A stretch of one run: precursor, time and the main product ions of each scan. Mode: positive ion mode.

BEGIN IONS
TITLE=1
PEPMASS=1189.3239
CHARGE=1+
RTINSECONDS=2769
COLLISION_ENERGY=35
545.3384 100
818.4017 72
846.4095 61
943.8756 64
962.7289 80
1026.8142 58
1052.2500 96
1057.9202 41
1145.7389 54
END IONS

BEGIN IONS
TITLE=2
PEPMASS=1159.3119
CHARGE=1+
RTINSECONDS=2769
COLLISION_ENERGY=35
846.3995 44
872.5607 100
910.5139 20
961.8016 12
982.2444 74
1026.4719 40
1080.7954 53
END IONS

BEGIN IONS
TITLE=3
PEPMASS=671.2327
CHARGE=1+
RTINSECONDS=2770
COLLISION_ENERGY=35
313.2982 19
323.2598 18
479.1761 15
495.3892 20
542.8589 28
567.4259 15
630.0927 19
649.9247 26
651.9892 31
653.3231 100
END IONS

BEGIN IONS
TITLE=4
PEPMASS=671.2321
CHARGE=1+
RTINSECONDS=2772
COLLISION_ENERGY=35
495.4064 15
509.2703 16
529.1874 21
534.5943 14
573.1590 19
627.3405 18
634.8325 22
651.5118 14
652.3361 32
653.4404 100
END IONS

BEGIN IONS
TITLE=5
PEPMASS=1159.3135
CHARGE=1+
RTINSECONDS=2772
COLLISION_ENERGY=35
587.7579 52
601.5992 42
766.7886 30
1005.1050 34
1011.3735 40
1027.1868 28
1084.8491 67
1091.1315 38
1094.0762 63
1141.7178 100
END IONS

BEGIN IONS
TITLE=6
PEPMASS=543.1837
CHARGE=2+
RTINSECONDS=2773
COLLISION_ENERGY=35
311.2390 15
460.1362 30
469.1917 57
478.1080 21
509.3676 9
525.1582 21
527.1409 15
534.1418 100
775.3989 16
915.3943 8
END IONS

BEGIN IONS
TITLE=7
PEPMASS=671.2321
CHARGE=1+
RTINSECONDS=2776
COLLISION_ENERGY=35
288.1955 37
383.6973 22
445.0072 22
539.4849 22
623.2024 29
627.4252 26
652.5299 58
653.5377 100
654.2709 57
662.4288 29
END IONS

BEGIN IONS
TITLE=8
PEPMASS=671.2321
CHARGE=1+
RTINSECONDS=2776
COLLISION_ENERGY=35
328.1838 31
359.4172 32
583.6160 31
606.4641 57
609.1821 35
610.2190 34
631.3678 32
639.2585 36
653.8188 100
654.5758 32
END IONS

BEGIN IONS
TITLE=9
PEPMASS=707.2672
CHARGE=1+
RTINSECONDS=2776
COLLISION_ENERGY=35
373.2753 28
545.2326 20
587.1995 16
591.5676 29
601.6038 16
620.7194 28
633.0900 24
642.9293 19
663.2059 21
688.9618 100
END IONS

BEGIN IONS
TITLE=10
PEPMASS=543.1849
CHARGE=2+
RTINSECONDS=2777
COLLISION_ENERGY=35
311.1216 19
460.1412 36
469.1254 69
478.1198 35
509.3098 16
525.1699 37
527.1701 20
534.1353 100
775.2096 15
915.3284 13
END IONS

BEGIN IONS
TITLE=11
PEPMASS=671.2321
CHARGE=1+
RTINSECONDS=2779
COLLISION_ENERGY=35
327.2818 21
475.5555 17
495.4002 16
509.4989 13
539.8087 22
585.4377 16
588.4522 22
614.5452 24
653.4675 100
654.5834 22
END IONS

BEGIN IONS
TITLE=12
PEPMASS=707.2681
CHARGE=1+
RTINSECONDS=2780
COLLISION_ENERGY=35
388.3992 40
531.6211 25
545.4455 44
577.3156 100
663.2596 28
670.2753 34
671.2247 44
675.4297 75
688.6286 30
689.4959 99
END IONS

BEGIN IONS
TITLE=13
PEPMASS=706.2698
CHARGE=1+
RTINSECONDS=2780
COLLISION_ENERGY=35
316.9993 78
445.8824 54
454.0582 50
532.6356 100
543.5832 68
545.1786 56
549.6363 52
663.1994 52
689.3804 91
692.4286 80
END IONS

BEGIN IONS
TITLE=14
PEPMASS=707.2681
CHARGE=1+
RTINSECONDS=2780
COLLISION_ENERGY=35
367.1551 34
396.8230 46
462.0259 38
502.9771 38
519.9365 35
573.3726 30
583.2620 100
610.2271 68
664.6782 35
689.1717 67
END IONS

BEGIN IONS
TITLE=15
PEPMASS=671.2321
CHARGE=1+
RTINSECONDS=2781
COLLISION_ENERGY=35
407.3469 31
609.3353 24
624.2098 40
629.3599 57
642.0272 30
643.1211 30
651.4373 23
654.9767 23
655.6661 100
663.6220 37
END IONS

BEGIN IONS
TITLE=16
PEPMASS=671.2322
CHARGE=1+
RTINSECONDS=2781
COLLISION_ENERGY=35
311.3754 38
405.3077 35
487.8193 41
569.5599 37
593.5515 35
623.4236 37
628.6740 38
653.4194 100
654.6993 51
658.6249 48
END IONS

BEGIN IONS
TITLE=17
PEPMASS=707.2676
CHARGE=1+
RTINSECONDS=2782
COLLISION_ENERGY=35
417.3043 32
496.9991 50
511.2258 39
530.2703 35
535.8897 38
572.4096 37
633.4523 57
671.1506 74
688.7979 100
689.4273 34
END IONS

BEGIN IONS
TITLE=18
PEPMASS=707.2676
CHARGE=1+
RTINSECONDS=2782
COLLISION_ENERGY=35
272.3410 40
517.1368 64
530.3907 48
535.2656 61
552.3084 88
559.2839 59
583.4717 31
610.0209 100
689.3441 63
690.8776 67
END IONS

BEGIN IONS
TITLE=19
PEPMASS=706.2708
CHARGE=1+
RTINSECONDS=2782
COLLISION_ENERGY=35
367.3563 42
385.3427 28
532.7001 31
541.6166 20
544.5124 34
573.6209 20
603.5745 19
632.3962 39
667.9233 67
688.6125 100
END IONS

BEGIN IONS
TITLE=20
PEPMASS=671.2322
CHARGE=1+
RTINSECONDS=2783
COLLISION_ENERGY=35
333.2385 16
456.3537 14
543.0717 22
587.4062 14
626.8799 16
627.4978 15
629.2722 100
630.2100 22
645.4509 10
655.3229 47
END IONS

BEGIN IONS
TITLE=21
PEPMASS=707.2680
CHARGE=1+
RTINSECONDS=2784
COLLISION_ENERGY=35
311.3629 19
535.1981 34
552.4992 100
583.3227 29
609.8029 73
618.4568 36
644.4322 22
660.6075 19
671.4987 32
689.6116 46
END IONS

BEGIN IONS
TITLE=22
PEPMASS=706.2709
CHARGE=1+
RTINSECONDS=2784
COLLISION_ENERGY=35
473.6693 81
476.2819 33
480.4312 37
505.3427 100
515.0634 69
544.3679 56
546.2912 26
576.4909 31
619.4556 67
662.7112 70
END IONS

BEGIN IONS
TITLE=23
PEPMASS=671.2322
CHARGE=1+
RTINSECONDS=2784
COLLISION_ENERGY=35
360.1995 23
361.7278 23
382.2505 23
543.3176 22
551.6022 29
571.2535 22
629.4192 77
654.6558 47
655.3544 100
664.0309 30
END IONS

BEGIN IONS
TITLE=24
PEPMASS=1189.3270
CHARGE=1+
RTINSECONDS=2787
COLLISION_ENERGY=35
659.4957 37
710.0942 35
849.5408 14
979.2303 29
1059.3879 12
1061.4366 27
1086.2451 20
1124.4911 21
1146.4922 100
1171.4797 33
END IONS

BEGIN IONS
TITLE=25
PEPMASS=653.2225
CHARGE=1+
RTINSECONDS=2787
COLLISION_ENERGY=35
295.2150 22
313.0756 84
323.2584 33
325.1337 31
341.2970 30
383.1617 23
449.2500 29
467.3533 20
617.2766 93
635.1816 100
END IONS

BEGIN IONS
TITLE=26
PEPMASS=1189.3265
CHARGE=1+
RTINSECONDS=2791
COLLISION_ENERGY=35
488.1606 56
664.2227 32
938.2786 19
1013.6975 24
1027.9495 100
1041.6396 15
1057.5852 25
1106.5320 71
END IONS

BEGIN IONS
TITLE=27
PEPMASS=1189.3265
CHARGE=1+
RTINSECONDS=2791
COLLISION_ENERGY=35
727.2762 39
893.2303 53
907.8464 21
1027.9164 38
1040.6191 32
1051.1569 39
1057.4327 34
1144.5903 100
1151.4166 23
1170.0922 44
END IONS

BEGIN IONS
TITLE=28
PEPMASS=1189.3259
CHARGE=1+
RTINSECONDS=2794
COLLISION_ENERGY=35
410.1586 38
781.6339 45
818.6536 87
857.3597 28
871.3593 100
895.4113 59
919.6202 46
1040.8557 77
1129.4724 36
END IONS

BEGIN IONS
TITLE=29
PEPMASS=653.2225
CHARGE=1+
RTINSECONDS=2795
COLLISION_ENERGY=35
271.1320 62
272.1948 50
313.1265 100
323.1741 32
325.2844 39
341.3017 42
434.1339 23
449.3195 28
617.2747 81
635.2344 79
END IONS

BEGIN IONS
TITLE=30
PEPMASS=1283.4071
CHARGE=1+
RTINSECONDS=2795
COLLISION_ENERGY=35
484.3463 26
559.4484 22
874.5740 29
974.9811 29
1058.8579 100
1062.6025 26
1150.2083 54
1244.7761 48
END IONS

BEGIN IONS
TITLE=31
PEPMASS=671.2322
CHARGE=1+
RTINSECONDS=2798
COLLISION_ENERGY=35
341.2717 23
381.3185 21
509.1744 48
532.0941 25
549.5900 21
581.3995 41
597.5075 25
635.4254 42
652.4135 36
653.4220 100
END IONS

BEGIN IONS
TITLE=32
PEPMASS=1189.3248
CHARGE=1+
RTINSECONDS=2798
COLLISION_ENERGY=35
381.4456 37
453.9468 33
738.7402 18
937.5620 22
1008.4150 37
1022.5540 9
1058.3804 12
1083.3019 42
1129.2651 100
1146.5312 54
END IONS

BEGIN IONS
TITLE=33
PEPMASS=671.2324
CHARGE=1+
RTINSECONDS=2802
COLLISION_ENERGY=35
298.3148 19
353.2537 20
495.3854 21
508.2441 30
509.4765 24
513.1609 21
598.5051 34
632.8752 28
649.2799 25
653.2738 100
END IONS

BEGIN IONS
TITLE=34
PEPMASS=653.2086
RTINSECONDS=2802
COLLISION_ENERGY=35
271.0946 100
272.0690 93
273.0993 12
433.0936 17
434.1652 40
435.2355 9
489.2198 2
490.2111 6
520.2672 1
635.3245 1
END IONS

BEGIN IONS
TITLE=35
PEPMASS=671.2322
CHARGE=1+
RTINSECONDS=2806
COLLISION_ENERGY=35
345.2935 26
371.3315 17
451.3085 35
501.4195 100
507.2596 69
548.4986 19
608.4659 35
640.8231 25
652.6332 26
653.4893 62
END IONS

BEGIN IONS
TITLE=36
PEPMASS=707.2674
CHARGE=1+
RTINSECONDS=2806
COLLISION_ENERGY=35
271.0415 33
351.1221 59
437.1539 47
461.5051 37
509.2486 32
565.3414 51
621.2621 41
662.6872 32
663.4402 35
689.3885 100
END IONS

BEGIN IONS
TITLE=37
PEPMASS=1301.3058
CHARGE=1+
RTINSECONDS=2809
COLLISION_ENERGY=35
545.4641 35
964.3253 64
977.3806 49
1072.7634 100
1282.7217 96
END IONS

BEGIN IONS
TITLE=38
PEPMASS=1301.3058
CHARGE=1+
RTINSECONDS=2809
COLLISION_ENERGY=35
738.8937 66
989.1851 34
1060.9963 100
1215.2227 57
1222.5748 41
1227.5284 34
1253.5032 54
END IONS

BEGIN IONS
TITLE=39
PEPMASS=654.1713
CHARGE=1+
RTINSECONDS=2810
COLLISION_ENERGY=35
271.0708 100
272.0962 81
273.1130 63
274.1652 6
433.1370 15
434.1601 18
435.1781 37
436.2310 5
490.3162 3
491.2554 7
END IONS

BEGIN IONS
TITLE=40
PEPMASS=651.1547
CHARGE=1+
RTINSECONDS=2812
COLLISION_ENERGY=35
271.1543 100
272.0999 82
273.1000 9
433.1537 15
434.1296 39
435.2819 5
489.1783 2
490.2530 5
491.1825 1
END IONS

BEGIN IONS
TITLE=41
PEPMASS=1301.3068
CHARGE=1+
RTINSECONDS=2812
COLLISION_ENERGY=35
595.2334 20
789.2549 63
878.5413 100
1283.0852 35
END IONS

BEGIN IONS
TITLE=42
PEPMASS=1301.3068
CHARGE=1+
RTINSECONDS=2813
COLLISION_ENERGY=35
705.3765 71
944.3546 100
1257.3782 40
END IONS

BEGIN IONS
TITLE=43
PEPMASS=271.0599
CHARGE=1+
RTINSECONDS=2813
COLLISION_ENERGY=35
118.9667 6
145.0142 16
153.0068 100
153.9641 6
203.1418 22
225.1836 22
228.9645 33
230.1106 7
243.2506 6
253.0719 26
END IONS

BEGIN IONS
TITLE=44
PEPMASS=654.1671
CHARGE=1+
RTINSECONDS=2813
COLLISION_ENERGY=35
271.1328 100
272.1473 81
273.1163 63
274.1948 5
433.1596 18
434.1475 20
435.1719 40
436.2448 3
490.4122 3
491.2545 6
END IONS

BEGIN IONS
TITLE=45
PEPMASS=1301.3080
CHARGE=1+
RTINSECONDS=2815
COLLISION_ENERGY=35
911.6155 79
1277.7189 100
1284.1379 57
END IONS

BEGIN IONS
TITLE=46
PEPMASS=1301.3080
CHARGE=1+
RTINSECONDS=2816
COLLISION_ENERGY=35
752.0675 44
1001.1310 29
1095.5505 29
1140.1654 39
1147.0706 25
1170.0178 17
1189.4791 28
1215.4301 31
1216.1044 38
1274.3040 100
END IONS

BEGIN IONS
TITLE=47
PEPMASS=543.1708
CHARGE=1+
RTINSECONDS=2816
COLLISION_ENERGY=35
311.1526 10
381.3995 12
413.2723 13
460.2168 9
469.2009 43
478.2007 100
505.1337 16
517.9955 13
525.4803 20
534.0590 30
END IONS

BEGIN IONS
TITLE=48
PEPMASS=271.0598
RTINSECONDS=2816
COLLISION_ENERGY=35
119.0268 6
121.0180 12
145.0066 16
152.9312 100
203.1321 20
225.1551 41
226.1505 5
229.1055 35
243.1821 12
253.1603 28
END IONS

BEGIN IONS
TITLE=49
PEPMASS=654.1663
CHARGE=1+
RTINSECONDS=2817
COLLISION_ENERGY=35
271.0958 100
272.0894 79
273.0905 67
274.2474 5
433.1827 14
434.2800 25
435.1599 37
436.2015 5
490.1356 3
491.2588 6
END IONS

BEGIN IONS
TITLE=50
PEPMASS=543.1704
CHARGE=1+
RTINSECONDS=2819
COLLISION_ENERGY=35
311.1812 13
381.4001 16
413.1904 10
469.2090 53
478.2859 100
505.4023 12
518.2560 12
524.7162 15
525.4013 29
534.1085 35
END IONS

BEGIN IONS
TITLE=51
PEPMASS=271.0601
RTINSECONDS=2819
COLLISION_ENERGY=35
119.0243 14
145.0608 19
152.9506 100
163.1000 6
203.1535 22
225.1683 31
229.1309 23
239.0719 6
243.0565 9
253.2340 38
END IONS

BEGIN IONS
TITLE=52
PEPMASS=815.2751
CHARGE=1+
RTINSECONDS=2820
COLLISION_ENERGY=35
431.1465 38
543.5506 56
599.3342 32
605.2075 36
631.5341 31
653.2669 33
739.7509 37
752.7618 34
766.1671 35
797.5097 100
END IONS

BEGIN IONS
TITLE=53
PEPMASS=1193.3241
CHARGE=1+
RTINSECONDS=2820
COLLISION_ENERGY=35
949.0114 37
1160.5475 100
1170.5986 41
END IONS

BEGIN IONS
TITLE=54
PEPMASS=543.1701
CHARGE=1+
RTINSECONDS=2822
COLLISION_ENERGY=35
311.0267 18
381.4080 41
426.4590 15
469.2485 74
478.1762 100
505.2276 26
524.7789 15
525.3872 28
527.2242 15
533.9760 32
END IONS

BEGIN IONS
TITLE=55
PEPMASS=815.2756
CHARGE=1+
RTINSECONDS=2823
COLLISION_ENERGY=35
353.4069 40
527.5346 30
543.8135 32
587.3799 19
617.2538 22
651.5670 20
661.3196 42
690.3029 17
749.1261 18
797.4013 100
END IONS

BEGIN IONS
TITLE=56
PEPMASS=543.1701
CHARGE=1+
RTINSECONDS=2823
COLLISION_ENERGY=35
381.3292 35
460.5505 17
469.4087 74
470.3182 19
478.2791 100
478.8892 68
479.5459 34
505.5214 32
525.6086 55
534.4627 78
END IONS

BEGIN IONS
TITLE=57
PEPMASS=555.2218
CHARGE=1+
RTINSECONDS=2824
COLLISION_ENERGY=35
421.3962 8
425.0386 9
437.3476 10
455.3848 10
473.2819 27
483.3092 10
491.3978 13
501.2663 19
519.3602 36
537.3436 100
END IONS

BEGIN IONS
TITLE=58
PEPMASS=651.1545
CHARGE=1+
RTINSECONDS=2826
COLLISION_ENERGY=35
271.0659 100
433.2003 26
489.2806 3
519.1646 1
END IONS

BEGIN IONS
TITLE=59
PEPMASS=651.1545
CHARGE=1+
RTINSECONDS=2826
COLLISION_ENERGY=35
271.0974 100
272.0692 96
273.0817 10
433.1746 19
434.0970 40
435.2029 5
489.1541 2
490.1960 5
491.2933 1
519.9714 3
END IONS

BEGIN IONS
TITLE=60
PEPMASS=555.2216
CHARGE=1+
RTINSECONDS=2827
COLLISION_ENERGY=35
351.2950 8
393.2023 8
437.2321 8
455.2861 8
473.3248 25
483.3920 9
491.3517 16
501.2910 18
519.2962 32
537.3627 100
END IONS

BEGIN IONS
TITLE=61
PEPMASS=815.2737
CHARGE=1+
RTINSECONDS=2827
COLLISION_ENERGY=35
543.9016 67
599.3997 33
616.5796 27
617.3709 29
668.0390 39
682.2024 32
742.9279 27
796.8229 100
797.5463 57
800.5510 30
END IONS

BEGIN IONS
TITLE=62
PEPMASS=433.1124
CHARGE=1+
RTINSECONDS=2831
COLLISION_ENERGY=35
271.0677 100
END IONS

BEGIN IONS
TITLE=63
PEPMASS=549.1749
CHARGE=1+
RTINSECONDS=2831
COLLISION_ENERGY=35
343.1850 11
433.2312 20
459.2607 19
487.2521 10
499.3299 10
501.2144 21
503.3037 21
505.3425 13
513.2900 36
531.2477 100
END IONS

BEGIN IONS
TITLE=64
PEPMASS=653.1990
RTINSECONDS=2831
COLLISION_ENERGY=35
271.1594 100
272.1049 85
273.1398 11
433.1351 13
434.1263 30
435.2515 5
489.2610 1
490.2369 3
520.1904 3
566.1657 1
END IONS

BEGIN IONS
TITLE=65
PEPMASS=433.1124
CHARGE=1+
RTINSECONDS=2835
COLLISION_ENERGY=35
271.0813 100
END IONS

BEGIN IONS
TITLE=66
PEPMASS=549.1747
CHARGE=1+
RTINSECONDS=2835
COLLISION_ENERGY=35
343.1838 11
433.2817 17
459.2054 22
487.2472 11
499.2929 8
501.2342 23
503.3407 21
505.2568 13
513.2545 39
531.2546 100
END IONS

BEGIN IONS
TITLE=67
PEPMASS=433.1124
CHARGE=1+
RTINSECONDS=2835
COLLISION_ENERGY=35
271.0836 100
272.1083 15
END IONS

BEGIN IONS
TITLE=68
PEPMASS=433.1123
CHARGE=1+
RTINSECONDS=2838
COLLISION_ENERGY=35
271.1168 100
END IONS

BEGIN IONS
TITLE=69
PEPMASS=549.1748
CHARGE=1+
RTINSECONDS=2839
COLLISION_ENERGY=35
343.1970 13
433.2937 20
459.2668 20
487.2733 10
499.3111 7
501.2390 21
503.3292 21
505.4321 12
513.2905 33
531.2360 100
END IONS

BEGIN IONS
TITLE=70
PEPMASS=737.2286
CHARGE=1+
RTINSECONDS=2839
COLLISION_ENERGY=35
271.0896 100
313.1280 1
433.1880 52
557.3834 1
575.2603 12
719.3972 2
END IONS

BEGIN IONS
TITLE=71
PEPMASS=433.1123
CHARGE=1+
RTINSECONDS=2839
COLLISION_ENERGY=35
271.1316 100
272.0985 13
END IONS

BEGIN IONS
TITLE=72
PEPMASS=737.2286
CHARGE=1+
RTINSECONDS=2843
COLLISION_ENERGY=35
271.1139 100
313.1646 1
415.2782 1
433.1245 52
557.3292 2
575.2954 12
719.3099 1
END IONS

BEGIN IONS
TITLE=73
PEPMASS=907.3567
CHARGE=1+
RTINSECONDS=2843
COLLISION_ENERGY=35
262.9571 20
277.0627 18
333.3254 100
511.1474 16
585.4420 29
721.3902 73
763.5328 20
791.4667 51
819.4433 29
889.5334 29
END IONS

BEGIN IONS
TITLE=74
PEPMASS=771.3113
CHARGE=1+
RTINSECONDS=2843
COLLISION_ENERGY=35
251.1037 3
617.5246 2
632.5664 1
705.3660 3
723.2636 5
725.4555 2
734.5156 2
735.3799 15
752.4189 8
753.3494 100
END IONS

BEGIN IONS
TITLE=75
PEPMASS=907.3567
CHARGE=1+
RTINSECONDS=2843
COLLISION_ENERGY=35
263.0713 18
333.2089 100
334.2795 17
585.2916 22
611.3624 17
721.2735 73
722.4725 18
791.4461 30
819.3713 19
889.4888 24
END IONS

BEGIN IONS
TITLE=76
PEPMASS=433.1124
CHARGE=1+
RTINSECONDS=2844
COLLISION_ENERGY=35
271.1424 100
272.0937 9
END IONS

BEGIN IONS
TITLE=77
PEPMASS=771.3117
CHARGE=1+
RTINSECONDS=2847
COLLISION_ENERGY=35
250.9263 3
705.6313 2
723.4491 7
734.5604 2
735.3799 13
740.7081 1
741.4573 2
752.6526 18
753.3342 100
END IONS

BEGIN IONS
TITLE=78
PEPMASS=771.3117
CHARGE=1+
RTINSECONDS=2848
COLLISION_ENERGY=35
251.2512 4
640.2396 3
696.5132 2
705.1533 4
723.4821 3
724.4629 2
735.3436 14
736.6013 5
753.3762 100
754.3083 61
END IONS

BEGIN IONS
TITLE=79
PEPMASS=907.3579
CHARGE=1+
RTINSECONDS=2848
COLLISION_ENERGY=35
263.1643 21
277.0243 16
333.2231 100
585.3501 25
720.2795 14
721.3386 59
763.4862 18
791.4844 36
819.5098 27
889.4733 30
END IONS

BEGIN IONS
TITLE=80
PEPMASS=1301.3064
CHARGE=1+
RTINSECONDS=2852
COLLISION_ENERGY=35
1077.9470 100
END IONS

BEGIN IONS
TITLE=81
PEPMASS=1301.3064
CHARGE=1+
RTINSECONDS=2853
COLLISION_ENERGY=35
651.3290 100
729.3094 52
801.7880 42
1005.3784 50
1121.2799 55
1168.2048 31
1253.7080 39
1257.8566 61
END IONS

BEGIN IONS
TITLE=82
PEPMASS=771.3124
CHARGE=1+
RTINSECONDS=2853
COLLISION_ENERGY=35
251.2757 2
527.6249 2
580.4149 2
681.4766 3
717.3348 2
723.2985 6
735.3796 26
738.9208 4
753.2722 100
753.9482 2
END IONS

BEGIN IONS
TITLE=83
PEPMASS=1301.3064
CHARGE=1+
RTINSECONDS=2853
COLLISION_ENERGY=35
991.9592 100
1124.4291 75
1171.6555 22
1258.2134 15
1266.9705 79
END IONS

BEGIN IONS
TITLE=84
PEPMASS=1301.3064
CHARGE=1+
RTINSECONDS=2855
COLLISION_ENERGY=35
1301.0300 100
END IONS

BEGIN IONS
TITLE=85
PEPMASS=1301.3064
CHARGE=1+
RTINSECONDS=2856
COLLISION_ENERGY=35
651.3566 100
995.7938 25
1139.5208 21
1283.1399 17
END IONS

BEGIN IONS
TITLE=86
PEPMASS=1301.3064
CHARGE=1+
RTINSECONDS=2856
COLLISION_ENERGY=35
766.6415 100
1212.3645 48
END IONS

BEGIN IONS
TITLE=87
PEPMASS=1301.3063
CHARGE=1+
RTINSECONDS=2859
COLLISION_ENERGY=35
921.3201 22
1035.7671 100
1284.9216 74
END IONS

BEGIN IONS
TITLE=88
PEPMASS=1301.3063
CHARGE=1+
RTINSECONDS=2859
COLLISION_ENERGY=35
514.0092 100
1259.1138 71
END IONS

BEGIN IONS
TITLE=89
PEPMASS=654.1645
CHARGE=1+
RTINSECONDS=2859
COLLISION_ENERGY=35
271.0741 72
272.0492 55
273.0745 49
274.1464 4
405.3281 5
519.2165 19
520.4000 43
521.1765 100
522.3019 13
567.3120 6
END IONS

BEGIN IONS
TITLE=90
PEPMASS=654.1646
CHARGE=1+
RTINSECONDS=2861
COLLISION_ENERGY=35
271.0898 89
272.0722 68
273.1302 53
274.0909 4
435.2039 6
519.3113 20
520.3113 32
521.1938 100
522.2714 18
567.1325 8
END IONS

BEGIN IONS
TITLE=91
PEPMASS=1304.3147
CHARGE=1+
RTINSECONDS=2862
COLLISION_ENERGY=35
1022.9778 48
1096.7764 35
1171.4613 16
1236.1531 100
END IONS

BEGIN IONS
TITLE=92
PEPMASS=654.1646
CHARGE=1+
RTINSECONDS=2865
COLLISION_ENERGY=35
271.1450 99
272.1333 75
273.1051 65
274.0673 6
435.2914 7
519.2188 17
520.3389 40
521.2102 100
522.1641 14
567.2202 10
END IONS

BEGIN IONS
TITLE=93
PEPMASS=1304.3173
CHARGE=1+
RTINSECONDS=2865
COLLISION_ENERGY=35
1286.7046 100
END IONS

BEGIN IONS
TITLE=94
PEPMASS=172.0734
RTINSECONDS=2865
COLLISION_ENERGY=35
88.9510 4
126.0098 1
130.9685 100
144.0284 4
154.0916 17
155.0468 4
157.1091 1
END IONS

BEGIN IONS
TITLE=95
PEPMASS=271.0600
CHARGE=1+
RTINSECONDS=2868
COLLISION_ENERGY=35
118.9658 6
121.0716 4
144.9343 20
152.9623 100
203.0939 20
204.0977 5
225.1686 25
229.1049 32
243.2009 8
253.3109 8
END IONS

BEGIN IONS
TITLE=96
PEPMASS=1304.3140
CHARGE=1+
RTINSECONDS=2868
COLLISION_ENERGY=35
1009.3918 75
1218.3092 100
END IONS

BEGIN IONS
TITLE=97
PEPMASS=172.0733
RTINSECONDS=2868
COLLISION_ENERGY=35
89.0649 5
100.9298 1
110.0797 1
126.0877 3
131.0285 100
143.0133 1
148.9344 1
154.0500 13
155.0478 2
END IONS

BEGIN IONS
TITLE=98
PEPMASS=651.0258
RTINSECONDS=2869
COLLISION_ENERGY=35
271.0633 100
403.2255 2
433.2310 6
475.2452 4
501.3327 1
519.2236 56
565.1934 5
633.0515 1
END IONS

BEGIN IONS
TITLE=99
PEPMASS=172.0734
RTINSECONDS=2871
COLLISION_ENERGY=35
89.0296 19
89.9812 8
109.9492 4
112.0909 9
126.0630 5
129.0400 4
131.0634 100
144.1638 18
154.1502 59
155.0516 4
END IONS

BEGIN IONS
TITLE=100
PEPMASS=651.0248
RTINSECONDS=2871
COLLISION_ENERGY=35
271.1004 100
313.1198 1
403.2164 2
433.0872 7
475.2275 5
483.1812 1
501.3046 2
519.2155 57
565.1572 6
END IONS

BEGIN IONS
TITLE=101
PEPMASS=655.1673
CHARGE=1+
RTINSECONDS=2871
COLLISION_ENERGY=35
271.0956 72
272.1298 99
273.1208 61
274.1480 36
519.3823 5
520.2477 27
521.2246 44
522.1917 100
523.3076 11
568.2184 10
END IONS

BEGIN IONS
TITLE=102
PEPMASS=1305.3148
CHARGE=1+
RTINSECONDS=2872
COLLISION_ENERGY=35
861.9446 45
1096.3207 100
END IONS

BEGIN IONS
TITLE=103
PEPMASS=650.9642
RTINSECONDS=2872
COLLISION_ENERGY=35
271.0722 100
403.1171 1
433.1880 7
475.2172 4
501.3170 1
519.1752 52
565.1816 6
633.3091 1
END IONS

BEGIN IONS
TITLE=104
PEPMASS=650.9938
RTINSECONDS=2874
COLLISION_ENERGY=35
271.1289 100
403.2371 2
433.1045 5
475.2061 3
501.3079 1
519.3044 54
565.1252 5
607.2081 1
END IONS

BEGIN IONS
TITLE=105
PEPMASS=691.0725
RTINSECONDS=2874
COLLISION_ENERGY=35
311.0500 24
420.3528 57
421.1025 21
496.1423 65
503.8860 13
527.5746 25
603.6501 88
628.3741 48
643.4500 59
646.2036 100
END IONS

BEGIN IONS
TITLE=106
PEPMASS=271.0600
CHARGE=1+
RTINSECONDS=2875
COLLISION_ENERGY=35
145.0047 20
152.9690 100
154.0171 36
203.0589 15
204.1479 14
225.1856 17
226.0925 32
229.1004 32
230.1173 28
253.1661 15
END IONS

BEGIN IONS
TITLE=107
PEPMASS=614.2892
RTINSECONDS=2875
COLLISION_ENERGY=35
276.8185 100
484.4341 35
508.5408 61
509.4747 49
520.8027 100
542.4893 47
569.5929 85
578.5319 48
595.2303 68
596.3449 46
END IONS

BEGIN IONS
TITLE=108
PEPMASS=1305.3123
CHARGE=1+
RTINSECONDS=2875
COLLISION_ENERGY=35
1097.2850 100
END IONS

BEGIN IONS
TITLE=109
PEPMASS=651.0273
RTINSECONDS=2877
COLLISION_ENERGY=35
271.0985 100
313.2318 1
403.2693 1
433.1684 5
475.2355 3
501.2557 1
519.1793 58
565.2199 5
END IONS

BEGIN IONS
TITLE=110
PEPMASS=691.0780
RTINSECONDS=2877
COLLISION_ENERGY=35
238.1528 20
310.3795 27
411.8951 14
502.4611 15
604.4048 45
627.1028 38
628.3141 21
646.1230 100
646.7928 31
660.1616 22
END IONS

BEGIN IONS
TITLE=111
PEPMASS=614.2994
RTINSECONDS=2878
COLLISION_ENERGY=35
251.0464 19
298.3209 77
309.3542 52
371.3369 35
408.3669 95
468.2858 23
484.4069 100
528.0416 75
595.4152 48
596.2611 71
END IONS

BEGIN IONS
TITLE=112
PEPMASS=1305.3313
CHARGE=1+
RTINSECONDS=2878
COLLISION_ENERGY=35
1305.1464 100
END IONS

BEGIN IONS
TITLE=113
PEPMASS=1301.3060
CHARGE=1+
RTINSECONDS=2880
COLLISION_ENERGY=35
1045.9160 100
END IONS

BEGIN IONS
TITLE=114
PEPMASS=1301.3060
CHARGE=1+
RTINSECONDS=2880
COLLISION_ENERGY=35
1301.7065 100
END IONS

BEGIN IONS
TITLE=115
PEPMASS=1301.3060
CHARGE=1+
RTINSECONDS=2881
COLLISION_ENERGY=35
553.5292 41
652.3625 35
994.1132 30
1138.9072 32
1258.8406 100
1284.7426 45
END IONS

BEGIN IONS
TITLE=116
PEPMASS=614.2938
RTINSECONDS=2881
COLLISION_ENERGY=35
235.2876 51
417.0172 40
437.4147 98
465.0893 100
479.1940 18
481.1977 43
521.2299 98
551.7237 78
553.1415 49
595.9109 85
END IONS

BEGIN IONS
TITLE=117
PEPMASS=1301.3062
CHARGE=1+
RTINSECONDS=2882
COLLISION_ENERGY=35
844.5166 100
1158.8140 34
1225.8920 40
1301.3022 51
END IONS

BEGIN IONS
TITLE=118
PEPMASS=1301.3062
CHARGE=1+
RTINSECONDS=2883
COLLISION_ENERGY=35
1039.1074 30
1140.7241 65
1186.2725 100
1202.6389 69
1243.4302 24
1284.9172 43
END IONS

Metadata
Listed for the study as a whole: Petroselinum crispum, blank sample
MS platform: LTQ-FT (Thermo Fisher Scientific)
This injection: cultivar: Paramount; tissue: root; organism: Petroselinum crispum
Dataset: LC-MS analysis of parsley
